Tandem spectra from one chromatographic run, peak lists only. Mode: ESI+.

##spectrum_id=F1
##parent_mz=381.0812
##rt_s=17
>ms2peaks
167.0264(3)
174.0372(3)
186.9998(3)
188.0366(3)
193.0318(3)
203.0528(3)
219.0162(4)
278.0697(3)
287.0746(5)
381.0818(100)
END

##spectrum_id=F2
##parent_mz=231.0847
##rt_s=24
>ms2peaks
113.9585(5)
157.9946(7)
162.0060(6)
186.9950(5)
191.0003(12)
201.9792(6)
206.9589(6)
208.9743(8)
218.9762(6)
231.0853(100)
END

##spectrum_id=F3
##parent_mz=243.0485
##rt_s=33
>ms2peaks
98.0183(52)
131.0103(48)
151.1576(56)
165.0532(47)
177.0118(50)
177.9799(100)
179.9833(55)
184.0273(53)
203.9933(50)
219.0230(55)
END

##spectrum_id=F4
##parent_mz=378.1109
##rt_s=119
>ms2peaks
145.0533(80)
197.0853(100)
213.1004(39)
219.0678(47)
227.0252(41)
253.0321(65)
271.0582(49)
299.0523(45)
361.8960(65)
371.1623(41)
END

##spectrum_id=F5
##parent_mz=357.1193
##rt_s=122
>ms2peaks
91.0508(8)
185.0423(8)
221.0558(15)
236.0261(8)
245.0628(9)
275.8865(14)
279.9097(10)
315.0423(7)
355.2876(5)
357.1201(100)
END

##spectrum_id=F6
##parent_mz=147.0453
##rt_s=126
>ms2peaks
84.9609(17)
91.0547(11)
97.9921(9)
105.9285(9)
115.9578(12)
122.0204(10)
125.9967(13)
130.0066(8)
142.0204(11)
147.0452(100)
END

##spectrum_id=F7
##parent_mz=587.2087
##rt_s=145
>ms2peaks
197.0114(12)
229.1563(11)
363.1559(12)
381.1820(12)
399.1722(19)
442.1958(15)
457.1885(12)
520.9359(13)
533.1961(12)
587.2111(100)
END

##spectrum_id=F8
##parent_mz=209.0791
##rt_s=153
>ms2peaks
113.9920(9)
141.0542(9)
156.0016(10)
160.9834(10)
167.0641(9)
168.9242(9)
184.9679(12)
201.9788(13)
205.0021(10)
209.0799(100)
END

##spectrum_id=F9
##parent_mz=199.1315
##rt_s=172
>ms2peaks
105.0339(26)
115.9553(17)
142.9927(13)
158.9607(23)
164.9563(13)
169.0388(13)
176.9722(21)
184.9780(15)
194.9916(18)
199.1311(100)
END

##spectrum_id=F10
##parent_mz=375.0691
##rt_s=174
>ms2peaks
119.0464(8)
147.0455(49)
169.0132(21)
191.0075(5)
211.0232(7)
229.0306(64)
230.0360(15)
353.4271(9)
371.8436(6)
375.0712(100)
END

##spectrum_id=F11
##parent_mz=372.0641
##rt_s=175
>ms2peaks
147.0421(94)
148.0472(26)
169.0273(21)
207.0206(14)
211.0233(18)
229.0341(100)
285.9853(14)
287.0406(15)
347.0441(15)
361.0401(20)
END

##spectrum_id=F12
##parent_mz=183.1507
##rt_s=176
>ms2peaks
123.9797(8)
141.9573(14)
156.1382(100)
157.1440(8)
159.9690(20)
160.9714(11)
183.1507(84)
END

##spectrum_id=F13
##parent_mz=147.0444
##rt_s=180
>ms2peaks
107.0455(6)
117.0140(7)
119.0276(6)
119.0496(4)
120.0220(5)
128.9519(4)
134.0019(11)
139.0276(4)
140.0600(6)
147.0459(100)
END

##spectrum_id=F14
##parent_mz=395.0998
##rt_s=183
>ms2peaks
109.0328(6)
147.0446(100)
165.0573(6)
173.0245(6)
189.0084(8)
211.1335(7)
296.0368(7)
348.9948(7)
386.9196(6)
395.1004(60)
END

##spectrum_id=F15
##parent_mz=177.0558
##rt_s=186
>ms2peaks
117.0425(6)
133.9207(6)
144.0002(8)
145.0301(26)
147.0107(7)
149.0584(9)
151.0179(6)
165.0669(6)
171.0301(9)
177.0564(100)
END

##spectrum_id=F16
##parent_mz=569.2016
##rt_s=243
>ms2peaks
191.0015(10)
281.1016(12)
356.9965(11)
412.9242(11)
472.9924(15)
487.5656(19)
509.1907(18)
533.4713(9)
539.5013(13)
569.2043(100)
END

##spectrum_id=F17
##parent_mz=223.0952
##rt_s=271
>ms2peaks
97.0262(5)
131.9303(4)
141.0880(4)
162.0077(4)
181.9483(4)
182.9656(7)
190.9609(4)
200.9954(4)
212.0116(4)
223.0961(100)
END

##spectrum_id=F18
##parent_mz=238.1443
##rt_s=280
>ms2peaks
137.0953(6)
151.9787(7)
178.1232(31)
179.1358(12)
185.9856(8)
196.9715(8)
205.0044(9)
208.1276(7)
231.9378(10)
238.1454(100)
END

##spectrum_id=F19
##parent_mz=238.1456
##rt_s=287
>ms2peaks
131.0299(9)
140.9988(9)
152.0301(9)
178.1217(31)
179.1257(9)
187.9672(8)
204.0381(8)
214.0377(9)
231.9331(11)
238.1456(100)
END

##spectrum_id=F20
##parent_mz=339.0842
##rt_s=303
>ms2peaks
103.9823(7)
234.0916(10)
239.0014(16)
254.0199(33)
255.1255(8)
272.0338(9)
274.9935(6)
291.0174(7)
337.1058(23)
339.0863(100)
END

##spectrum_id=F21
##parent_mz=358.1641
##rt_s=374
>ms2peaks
131.0053(6)
156.0382(12)
159.0048(6)
220.9177(4)
227.0239(4)
277.1475(5)
289.8860(5)
326.8883(4)
339.2551(4)
358.1647(100)
END

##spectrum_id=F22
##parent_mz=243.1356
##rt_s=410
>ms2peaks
84.9599(15)
145.9309(11)
151.0781(11)
177.9958(12)
181.9713(14)
200.9415(13)
201.1943(12)
206.0412(12)
237.9738(11)
243.1378(100)
END

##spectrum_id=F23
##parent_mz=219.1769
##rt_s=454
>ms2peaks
124.0896(9)
132.9867(9)
153.9717(11)
172.0917(9)
176.1241(9)
191.0983(9)
203.9808(26)
207.1151(11)
211.0153(12)
219.1775(100)
END

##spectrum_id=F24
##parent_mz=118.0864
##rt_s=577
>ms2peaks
75.9368(5)
118.0864(100)
END

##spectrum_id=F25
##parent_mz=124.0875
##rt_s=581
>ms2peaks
115.9646(11)
124.0871(100)
END

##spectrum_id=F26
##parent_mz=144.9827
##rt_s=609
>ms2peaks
117.9620(9)
121.9659(100)
123.9421(11)
123.9628(9)
131.9609(34)
144.9808(88)
END

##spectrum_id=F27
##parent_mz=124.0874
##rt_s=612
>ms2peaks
123.0965(9)
123.9657(18)
124.0409(10)
124.0869(100)
END

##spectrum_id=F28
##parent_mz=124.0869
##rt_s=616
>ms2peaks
100.9404(7)
124.0846(100)
END

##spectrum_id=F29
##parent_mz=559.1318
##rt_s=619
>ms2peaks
150.0466(5)
177.0193(4)
223.0670(4)
250.9834(5)
316.8876(4)
374.1051(5)
385.8455(4)
527.0170(4)
545.5062(4)
559.1339(100)
END

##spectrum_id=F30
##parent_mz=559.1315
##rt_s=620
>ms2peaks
194.9677(1)
274.8884(1)
280.8379(2)
373.1158(3)
456.7260(1)
489.8685(2)
492.7738(1)
513.2367(2)
526.1544(2)
559.1329(100)
END

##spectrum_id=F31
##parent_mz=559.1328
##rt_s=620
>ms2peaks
180.0755(2)
207.0349(2)
224.0596(2)
265.9257(2)
315.1342(2)
355.0783(2)
374.1218(3)
447.8828(2)
537.6737(2)
559.1320(100)
END

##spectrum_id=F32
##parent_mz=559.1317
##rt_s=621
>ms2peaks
132.9906(4)
283.1183(4)
315.8995(4)
388.2254(5)
464.3462(4)
501.1349(3)
515.3353(3)
540.5218(4)
556.3823(3)
559.1319(100)
END

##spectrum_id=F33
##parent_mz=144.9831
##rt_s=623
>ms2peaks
84.9587(9)
85.0324(5)
104.0453(9)
113.9597(7)
121.9661(85)
122.9720(9)
133.0049(5)
133.1491(4)
141.9604(10)
144.9811(100)
END

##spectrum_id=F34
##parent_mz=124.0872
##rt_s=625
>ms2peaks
82.9251(13)
124.0882(100)
END

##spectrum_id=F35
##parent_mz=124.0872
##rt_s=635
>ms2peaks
115.9584(6)
124.0880(100)
END

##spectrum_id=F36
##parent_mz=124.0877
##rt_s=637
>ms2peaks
120.9748(9)
124.0878(100)
END

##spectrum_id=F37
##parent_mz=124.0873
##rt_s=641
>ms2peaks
115.9558(7)
124.0872(100)
END

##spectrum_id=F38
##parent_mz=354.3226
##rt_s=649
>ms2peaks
76.9780(14)
107.0486(14)
131.0914(20)
272.2556(10)
285.8133(10)
313.2959(19)
314.2946(22)
331.3004(48)
332.3062(24)
354.3223(100)
END

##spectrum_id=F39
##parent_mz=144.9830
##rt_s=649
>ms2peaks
117.9597(8)
121.9649(100)
122.9683(3)
123.9592(5)
131.9627(17)
133.9602(3)
144.9848(64)
END

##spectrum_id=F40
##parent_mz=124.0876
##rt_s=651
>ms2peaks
123.0909(3)
123.8451(10)
123.9563(6)
124.0370(16)
124.0872(100)
END

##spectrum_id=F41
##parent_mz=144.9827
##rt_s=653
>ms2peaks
85.0458(9)
86.9607(5)
98.9489(2)
121.9670(100)
123.9654(16)
131.9620(18)
132.9472(4)
133.9529(3)
144.9811(80)
END

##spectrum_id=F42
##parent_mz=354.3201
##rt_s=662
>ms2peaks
75.0262(10)
83.0867(18)
117.0801(9)
237.0771(9)
313.2957(27)
314.2939(11)
315.9472(10)
331.3055(100)
332.3021(24)
354.3182(59)
END

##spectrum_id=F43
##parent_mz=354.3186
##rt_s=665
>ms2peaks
131.0910(10)
135.0833(9)
296.2522(10)
313.2946(12)
314.2940(8)
329.2787(10)
331.3042(36)
331.3326(14)
331.7141(9)
354.3209(100)
END

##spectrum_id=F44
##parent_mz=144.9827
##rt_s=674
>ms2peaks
105.9515(7)
116.9546(4)
121.9432(5)
121.9675(100)
123.9676(7)
131.9622(36)
132.9655(5)
144.9797(56)
END

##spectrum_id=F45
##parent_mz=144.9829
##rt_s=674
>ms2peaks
114.9640(6)
121.9663(100)
123.9660(21)
131.9592(27)
132.9616(7)
133.9640(5)
144.9810(82)
END

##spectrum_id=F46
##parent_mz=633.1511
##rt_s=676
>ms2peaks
185.8948(2)
216.0032(2)
270.9910(3)
299.0688(3)
301.0721(2)
343.8213(2)
357.0705(3)
371.0989(2)
373.0960(2)
633.1522(100)
END

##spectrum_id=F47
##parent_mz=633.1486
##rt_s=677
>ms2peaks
190.8996(1)
191.9415(1)
208.9965(1)
357.0623(4)
394.8133(1)
450.9971(1)
542.8021(2)
547.0572(1)
589.9903(1)
633.1508(100)
END

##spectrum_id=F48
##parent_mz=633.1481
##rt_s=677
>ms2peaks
80.9462(2)
145.1049(2)
225.0253(2)
300.0688(2)
371.0950(4)
372.1096(2)
373.1015(4)
423.2888(2)
590.8965(2)
633.1513(100)
END

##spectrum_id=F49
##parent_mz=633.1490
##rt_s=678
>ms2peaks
215.9890(7)
252.9299(8)
357.0696(7)
358.8729(8)
423.0810(8)
430.0916(5)
509.0074(6)
619.9104(5)
631.4058(10)
633.1517(100)
END

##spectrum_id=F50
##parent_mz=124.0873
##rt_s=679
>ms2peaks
123.0928(6)
123.9674(15)
124.0417(4)
124.0592(5)
124.0874(100)
END

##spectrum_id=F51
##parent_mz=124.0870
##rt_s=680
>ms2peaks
83.0610(5)
124.0872(100)
END

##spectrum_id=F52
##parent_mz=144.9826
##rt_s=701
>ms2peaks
117.9607(5)
117.9797(4)
121.9667(99)
122.9740(3)
123.9646(8)
124.1256(2)
131.9625(24)
144.9828(100)
END

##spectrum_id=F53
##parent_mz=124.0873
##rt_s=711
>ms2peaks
123.0684(4)
123.0920(9)
123.9619(11)
124.0354(22)
124.0877(100)
END

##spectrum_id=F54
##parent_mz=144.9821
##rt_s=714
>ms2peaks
103.9520(8)
121.9665(81)
123.9439(3)
123.9638(8)
131.9612(22)
133.9613(6)
144.9834(100)
END

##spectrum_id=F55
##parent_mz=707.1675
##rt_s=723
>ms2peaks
225.0729(2)
249.1122(2)
298.0877(2)
300.0653(3)
337.1013(2)
371.1086(3)
402.8943(2)
430.0690(2)
535.0041(2)
707.1705(100)
END

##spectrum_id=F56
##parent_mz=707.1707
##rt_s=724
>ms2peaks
196.8628(2)
223.0662(2)
357.0715(2)
372.1068(2)
431.1110(2)
446.1203(2)
448.1175(3)
481.2661(1)
702.8201(2)
707.1696(100)
END

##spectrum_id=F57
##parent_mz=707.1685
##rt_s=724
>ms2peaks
205.0132(2)
223.0578(2)
225.0612(2)
226.0470(2)
344.9772(2)
349.8383(2)
446.1319(2)
447.1178(2)
687.2760(2)
707.1666(100)
END

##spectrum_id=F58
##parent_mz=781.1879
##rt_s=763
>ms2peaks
282.0532(8)
299.0655(4)
303.0605(6)
400.9839(4)
445.1250(6)
446.0984(4)
447.1226(4)
682.8531(5)
779.2068(7)
781.1912(100)
END

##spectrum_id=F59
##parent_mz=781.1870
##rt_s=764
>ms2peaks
225.0423(2)
285.0128(3)
355.0723(4)
356.0685(2)
371.1060(4)
372.1046(4)
374.1089(2)
445.1137(2)
447.1187(3)
781.1870(100)
END

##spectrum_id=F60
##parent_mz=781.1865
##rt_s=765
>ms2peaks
223.0647(3)
281.0583(3)
299.0684(4)
300.0620(5)
309.0868(3)
317.1754(3)
355.0693(3)
371.1007(4)
373.1041(6)
781.1887(100)
END

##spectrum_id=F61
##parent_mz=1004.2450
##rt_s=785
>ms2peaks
281.0589(7)
285.0007(8)
299.0592(19)
301.0586(7)
355.0614(12)
359.0370(7)
371.1078(20)
372.0954(21)
373.1030(13)
1004.2399(100)
END

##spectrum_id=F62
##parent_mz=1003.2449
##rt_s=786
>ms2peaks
285.0158(9)
299.0626(14)
355.0714(16)
356.0700(14)
371.1026(25)
372.1039(10)
373.1033(12)
445.1234(16)
446.1219(19)
1003.2487(100)
END

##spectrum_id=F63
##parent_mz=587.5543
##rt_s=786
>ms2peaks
151.1205(2)
251.1354(2)
317.8773(1)
418.9228(2)
421.8857(1)
422.0759(2)
457.7806(2)
549.3696(1)
584.4797(2)
587.5506(100)
END

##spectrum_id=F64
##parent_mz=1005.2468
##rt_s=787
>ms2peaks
225.0451(5)
268.9926(4)
299.0663(5)
300.0656(4)
357.0657(7)
358.0739(4)
371.1022(9)
1003.2470(100)
1003.3348(7)
1005.2463(66)
END

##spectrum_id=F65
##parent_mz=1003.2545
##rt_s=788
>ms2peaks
225.0445(13)
285.0104(11)
299.0655(18)
355.0752(18)
357.0728(16)
371.1042(33)
372.0993(12)
373.1030(12)
446.1219(16)
1003.2406(100)
END

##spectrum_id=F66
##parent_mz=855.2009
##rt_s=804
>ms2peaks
223.0705(10)
281.0503(9)
285.0019(9)
299.0612(11)
301.0597(11)
355.0688(10)
371.1036(15)
445.1237(10)
447.1128(9)
855.2070(100)
END

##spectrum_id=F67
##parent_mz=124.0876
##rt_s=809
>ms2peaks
83.0598(2)
124.0880(100)
END

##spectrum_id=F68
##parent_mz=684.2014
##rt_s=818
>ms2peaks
221.0853(20)
225.0382(45)
239.0896(16)
281.0527(28)
299.0602(19)
355.0764(48)
359.0331(45)
361.0319(24)
429.0863(47)
684.2106(100)
END

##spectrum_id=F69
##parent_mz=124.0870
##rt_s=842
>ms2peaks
84.0564(2)
124.0870(100)
END

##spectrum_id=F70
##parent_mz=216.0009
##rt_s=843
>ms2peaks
80.9463(11)
87.9763(69)
109.0860(12)
129.9394(11)
147.0167(10)
172.9988(12)
173.9424(9)
173.9877(100)
193.1453(14)
210.0954(11)
END

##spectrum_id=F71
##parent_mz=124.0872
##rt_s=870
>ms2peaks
83.0604(1)
124.0875(100)
END

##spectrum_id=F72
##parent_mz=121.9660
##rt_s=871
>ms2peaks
121.9662(100)
122.0730(2)
122.0961(3)
END

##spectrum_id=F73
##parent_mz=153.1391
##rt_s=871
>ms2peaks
152.1184(12)
153.1041(15)
153.1378(100)
END

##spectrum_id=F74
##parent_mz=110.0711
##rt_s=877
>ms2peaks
98.9468(10)
110.0710(100)
END

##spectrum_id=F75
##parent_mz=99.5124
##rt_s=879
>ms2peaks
80.9367(4)
83.0868(3)
88.0039(79)
89.0020(29)
89.9983(4)
92.9470(6)
97.0091(100)
98.0073(24)
END

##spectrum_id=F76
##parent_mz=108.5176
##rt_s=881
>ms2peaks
86.0052(37)
87.0026(73)
90.9017(27)
94.0158(60)
96.0096(100)
98.0135(94)
103.9528(33)
105.0180(43)
END

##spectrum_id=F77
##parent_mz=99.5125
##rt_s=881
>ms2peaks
74.9364(5)
79.9962(10)
81.0458(4)
87.0034(9)
88.0049(58)
89.0042(18)
92.9469(3)
96.0089(6)
97.0096(100)
98.0077(39)
END

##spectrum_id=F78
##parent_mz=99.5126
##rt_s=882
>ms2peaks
77.9991(12)
78.9977(8)
83.0877(5)
87.0043(58)
88.0046(66)
91.9075(8)
94.9491(11)
96.0085(41)
97.0106(100)
98.0084(37)
END

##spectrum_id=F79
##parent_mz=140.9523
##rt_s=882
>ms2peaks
89.9443(8)
90.9459(7)
98.9742(6)
112.9594(9)
114.9536(6)
118.9371(7)
128.9519(19)
131.9782(10)
139.0286(8)
140.9522(100)
END

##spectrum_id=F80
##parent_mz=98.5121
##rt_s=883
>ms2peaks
77.0023(6)
78.9996(13)
85.0537(5)
86.0038(10)
87.0042(92)
88.0048(23)
88.0234(6)
90.9466(10)
96.0094(100)
97.0089(42)
END

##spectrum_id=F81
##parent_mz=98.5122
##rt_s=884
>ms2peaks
77.9984(10)
78.9999(5)
82.9981(5)
86.0063(15)
87.0039(100)
88.0024(4)
90.9457(5)
95.0101(5)
96.0103(79)
97.0105(26)
END

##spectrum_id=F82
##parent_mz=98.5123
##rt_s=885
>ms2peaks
77.9986(20)
83.9978(7)
87.0045(100)
88.9528(2)
90.0122(10)
90.9506(4)
95.0112(3)
96.0098(58)
97.0103(10)
END

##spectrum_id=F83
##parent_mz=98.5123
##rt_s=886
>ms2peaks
77.0032(10)
77.9996(15)
82.9916(3)
86.0056(9)
87.0044(98)
88.0040(16)
90.9482(5)
96.0086(100)
END

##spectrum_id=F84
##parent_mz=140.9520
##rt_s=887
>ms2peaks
89.9397(19)
98.9740(32)
107.9523(9)
108.9615(16)
112.9567(9)
113.9625(25)
116.9828(14)
119.9671(9)
136.9496(9)
140.9532(100)
END

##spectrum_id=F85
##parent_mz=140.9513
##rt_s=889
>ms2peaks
90.9456(17)
99.0241(7)
99.0780(7)
100.9370(9)
117.9362(11)
118.9687(11)
125.9566(8)
131.9543(11)
131.9773(12)
140.9512(100)
END

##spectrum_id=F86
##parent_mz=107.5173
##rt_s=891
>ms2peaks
86.0055(100)
87.0046(25)
95.0114(41)
96.0087(26)
97.0285(61)
98.0142(51)
104.0172(41)
END

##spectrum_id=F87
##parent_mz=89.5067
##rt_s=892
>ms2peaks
77.9989(9)
86.0073(9)
87.0037(100)
END

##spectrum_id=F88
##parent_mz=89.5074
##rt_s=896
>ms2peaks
77.9993(13)
87.0038(100)
END

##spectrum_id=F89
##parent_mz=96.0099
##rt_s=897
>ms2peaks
77.9986(20)
86.0067(12)
87.0044(100)
87.0423(2)
88.0053(5)
89.0014(4)
90.9470(4)
92.9998(3)
96.0098(25)
END

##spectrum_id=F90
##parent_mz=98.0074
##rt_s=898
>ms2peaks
77.0019(7)
77.9979(13)
86.0177(5)
87.0048(100)
88.0059(9)
90.9499(11)
96.0097(13)
END

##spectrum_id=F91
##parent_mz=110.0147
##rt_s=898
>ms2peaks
77.9991(12)
86.0063(4)
87.0050(100)
88.0076(4)
88.9571(5)
90.9463(7)
96.0102(36)
99.0151(13)
99.9486(18)
110.0182(5)
END

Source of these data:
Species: Citrus medica
Instrument: maXis 4G
Preparation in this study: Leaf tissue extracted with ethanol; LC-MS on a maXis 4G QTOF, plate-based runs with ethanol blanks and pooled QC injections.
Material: leaf
Extract: ethanol
Strain: Citron
Dataset: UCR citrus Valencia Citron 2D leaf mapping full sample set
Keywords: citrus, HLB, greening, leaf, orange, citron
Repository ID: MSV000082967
